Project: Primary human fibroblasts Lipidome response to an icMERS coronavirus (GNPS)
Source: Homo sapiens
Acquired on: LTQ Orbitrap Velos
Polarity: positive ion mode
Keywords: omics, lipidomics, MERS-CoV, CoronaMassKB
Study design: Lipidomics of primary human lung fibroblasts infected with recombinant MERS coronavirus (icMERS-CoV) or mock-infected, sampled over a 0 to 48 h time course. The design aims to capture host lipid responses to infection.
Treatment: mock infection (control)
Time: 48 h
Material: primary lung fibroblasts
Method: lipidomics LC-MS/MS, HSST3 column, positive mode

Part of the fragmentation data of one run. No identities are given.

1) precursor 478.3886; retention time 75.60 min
462.0774, 6 | 461.3167, 55 | 460.4909, 100 | 459.4418, 15 | 445.3480, 4 | 443.2747, 7 | 442.4906, 18 | 436.9178, 4 | 435.7847, 4 | 434.3727, 5 | 421.3172, 6 | 420.4270, 23 | 419.3522, 6 | 418.3651, 8 | 403.3939, 5 | 391.3744, 5 | 390.2888, 6 | 377.2248, 4 | 371.3600, 11 | 357.4229, 4 | 351.4366, 5 | 297.1698, 5

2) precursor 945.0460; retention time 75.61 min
945.0502, 100 | 831.7030, 3 | 649.7013, 2 | 648.5060, 3 | 632.7050, 3 | 552.3120, 2 | 417.7005, 2 | 356.3848, 5 | 344.0480, 3 | 286.8969, 2 | 209.0099, 2 | 184.0721, 9 | 183.1040, 2 | 125.1328, 4 | 111.1166, 8 | 106.8903, 4 | 106.8716, 3 | 97.1011, 8

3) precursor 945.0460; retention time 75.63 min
928.1404, 100 | 927.1931, 25 | 926.3179, 4

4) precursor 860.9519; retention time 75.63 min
860.9511, 100 | 843.9441, 1 | 842.9410, 4 | 357.3915, 1 | 356.3888, 15 | 352.3936, 4 | 338.3782, 2 | 328.3574, 2 | 301.3294, 2 | 300.3260, 27 | 296.3311, 6 | 282.3155, 3

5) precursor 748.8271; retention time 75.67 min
748.8298, 17 | 660.7371, 4 | 338.3779, 41 | 300.3259, 100 | 184.0732, 40

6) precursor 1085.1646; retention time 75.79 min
1067.1715, 60 | 1060.9950, 47 | 897.8361, 51 | 850.8260, 45 | 393.6636, 50 | 390.3750, 60 | 303.9436, 45 | 264.3138, 44 | 253.1711, 51 | 204.2284, 45 | 148.0878, 49 | 111.1172, 53 | 109.1008, 47 | 106.9285, 50 | 97.1010, 100 | 94.0113, 43

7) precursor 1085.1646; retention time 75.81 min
1068.3738, 42 | 1067.2560, 34 | 1050.2877, 100 | 1049.4155, 10 | 1032.3591, 14 | 1025.4196, 4 | 1011.4390, 6

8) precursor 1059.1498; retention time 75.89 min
1059.1364, 100 | 1055.2203, 13 | 662.3542, 12 | 557.7601, 14 | 532.9999, 12 | 413.2494, 12 | 304.6745, 14 | 271.8487, 12 | 201.1261, 28 | 143.9447, 12 | 106.8914, 13

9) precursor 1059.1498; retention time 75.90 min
1042.3103, 100 | 1041.1266, 6

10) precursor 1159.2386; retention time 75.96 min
1142.4424, 29 | 1141.4071, 100 | 1124.6315, 12 | 1122.1879, 23 | 1120.4681, 13 | 1117.5537, 15 | 1116.2889, 15 | 1113.4142, 14 | 1110.9302, 12 | 1107.1044, 11 | 1106.3831, 19 | 1103.4884, 8 | 1099.2753, 13 | 1096.5712, 8 | 1089.6769, 8 | 1086.4601, 10 | 1074.9850, 16 | 1061.9385, 18 | 1037.6831, 9 | 1013.1655, 16 | 1007.4600, 8 | 985.8138, 8 | 932.3130, 8 | 921.1245, 16 | 919.8008, 10 | 870.8195, 14 | 865.1156, 12 | 854.2046, 9 | 849.2729, 10 | 771.6139, 9 | 751.5111, 20 | 726.0211, 10 | 695.9700, 14 | 647.0155, 8 | 624.6858, 11 | 608.8008, 16

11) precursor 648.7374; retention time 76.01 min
649.1042, 1 | 649.0551, 1 | 649.0043, 1 | 648.9539, 1 | 648.9085, 1 | 648.7365, 100 | 648.5429, 1 | 648.5096, 1 | 648.4532, 1 | 648.3589, 1 | 647.7265, 41

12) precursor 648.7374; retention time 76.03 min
630.7083, 100

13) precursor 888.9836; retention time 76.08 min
888.9830, 100 | 870.9722, 20 | 356.3884, 94 | 352.3934, 28 | 338.3779, 16 | 328.3571, 62 | 324.3622, 17 | 310.3466, 10 | 300.3258, 64 | 296.3308, 20 | 282.3153, 9 | 272.2946, 20 | 268.2995, 5

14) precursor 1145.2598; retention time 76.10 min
991.9003, 100 | 531.7676, 86 | 516.5450, 70 | 463.8283, 77 | 356.3843, 88 | 354.2482, 74 | 281.0183, 76 | 260.9253, 75 | 182.8463, 73 | 171.8731, 76 | 128.9562, 95 | 108.1388, 76

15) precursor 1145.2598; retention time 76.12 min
1136.2976, 9 | 1128.3203, 12 | 1127.1630, 100 | 1117.0858, 30 | 1106.5710, 9 | 1100.9099, 12 | 1097.6427, 9 | 1090.2733, 58 | 1089.3402, 18 | 1087.1632, 15 | 1085.6602, 19 | 1084.2985, 11 | 1071.4147, 11 | 1066.1425, 8 | 1063.0645, 9 | 1062.3036, 20 | 1044.8545, 9 | 1032.2754, 12 | 947.7087, 8 | 936.1394, 9 | 922.3268, 8 | 892.8082, 22 | 889.1669, 13 | 833.1610, 16 | 817.6825, 8 | 796.8727, 11 | 795.9025, 8 | 791.3225, 12 | 760.3094, 12 | 744.8785, 12 | 660.2742, 9 | 648.9095, 13 | 605.8540, 12 | 581.9716, 9 | 534.5533, 8 | 299.3666, 8

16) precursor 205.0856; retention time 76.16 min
187.1128, 74 | 177.2007, 18 | 169.1323, 11 | 164.0847, 8 | 163.1713, 24 | 149.1069, 100 | 145.1505, 18 | 135.1660, 34 | 109.1267, 9 | 95.1069, 5

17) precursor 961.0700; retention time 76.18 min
944.0740, 100 | 943.1462, 57 | 942.2815, 60 | 925.9618, 20 | 648.8868, 12 | 647.9122, 23

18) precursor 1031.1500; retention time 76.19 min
1016.0508, 60 | 1013.0343, 100 | 973.3227, 79 | 932.9568, 70 | 898.4865, 84 | 489.8364, 67 | 481.8594, 72 | 481.8248, 73 | 481.7046, 71 | 455.9675, 66 | 408.4346, 79 | 382.3889, 67 | 371.1543, 62 | 353.1324, 64 | 247.7329, 67 | 235.7813, 58 | 136.8926, 60 | 95.0509, 57

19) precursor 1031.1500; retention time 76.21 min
1021.9597, 8 | 1014.1155, 100 | 1013.0673, 26 | 995.6376, 4 | 986.9685, 6 | 972.8391, 6 | 971.8217, 5 | 971.0028, 4 | 970.2382, 5 | 936.1577, 5 | 933.2538, 8 | 898.2059, 4 | 370.7975, 5 | 356.3880, 9

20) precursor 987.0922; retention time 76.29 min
970.1965, 100 | 969.3052, 30 | 968.2180, 9

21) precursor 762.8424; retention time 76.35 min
762.8454, 14 | 356.3883, 100 | 185.0768, 6 | 184.0731, 55

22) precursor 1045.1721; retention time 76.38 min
586.8036, 35 | 523.3875, 34 | 450.8355, 36 | 399.6605, 42 | 266.3281, 33 | 184.0730, 100 | 180.9731, 39 | 128.8332, 36 | 115.0770, 37 | 106.8947, 44

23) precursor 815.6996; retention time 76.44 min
798.6949, 4 | 797.7952, 48 | 183.9997, 100

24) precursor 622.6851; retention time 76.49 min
605.6084, 14 | 604.7568, 100 | 267.2824, 5

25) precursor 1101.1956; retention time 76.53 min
1101.1907, 100 | 1008.3931, 18 | 844.0187, 18 | 527.9255, 16 | 517.1720, 17 | 415.1841, 19 | 297.9749, 17 | 240.2460, 18 | 236.0096, 18 | 156.9738, 16 | 124.9706, 16 | 106.9000, 17

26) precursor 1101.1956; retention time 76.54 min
1084.3562, 100 | 1083.2869, 7

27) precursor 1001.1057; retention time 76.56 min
984.2169, 100 | 983.1141, 99 | 971.4072, 6 | 968.9369, 5 | 966.1423, 12 | 965.3234, 7 | 956.9907, 8 | 955.1772, 15 | 940.8820, 16 | 937.0677, 6 | 926.9919, 11 | 911.1444, 4 | 904.0095, 7 | 888.2220, 5 | 869.7971, 5 | 868.0521, 4 | 831.9900, 8 | 760.0909, 5 | 755.7090, 4 | 718.9266, 5 | 716.9225, 4 | 661.7327, 8 | 648.7869, 4 | 645.6898, 5 | 622.7787, 5 | 617.8754, 4 | 614.6027, 7 | 521.5620, 4 | 389.2760, 4

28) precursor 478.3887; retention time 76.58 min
469.7831, 6 | 462.0534, 7 | 461.2792, 82 | 460.4851, 100 | 458.1924, 4 | 450.4559, 4 | 443.4497, 9 | 436.4195, 6 | 435.7031, 6 | 434.1311, 9 | 421.2622, 7 | 420.2222, 15 | 419.2264, 14 | 418.2072, 12 | 417.1247, 8 | 401.3895, 5 | 393.4281, 6 | 305.3140, 6

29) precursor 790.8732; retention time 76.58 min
790.8743, 46 | 534.5977, 4 | 338.3776, 20 | 300.3257, 100 | 185.0766, 7 | 184.0730, 51

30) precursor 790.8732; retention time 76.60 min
773.8392, 6 | 772.8751, 7 | 605.6351, 22 | 338.3849, 5 | 300.3428, 100
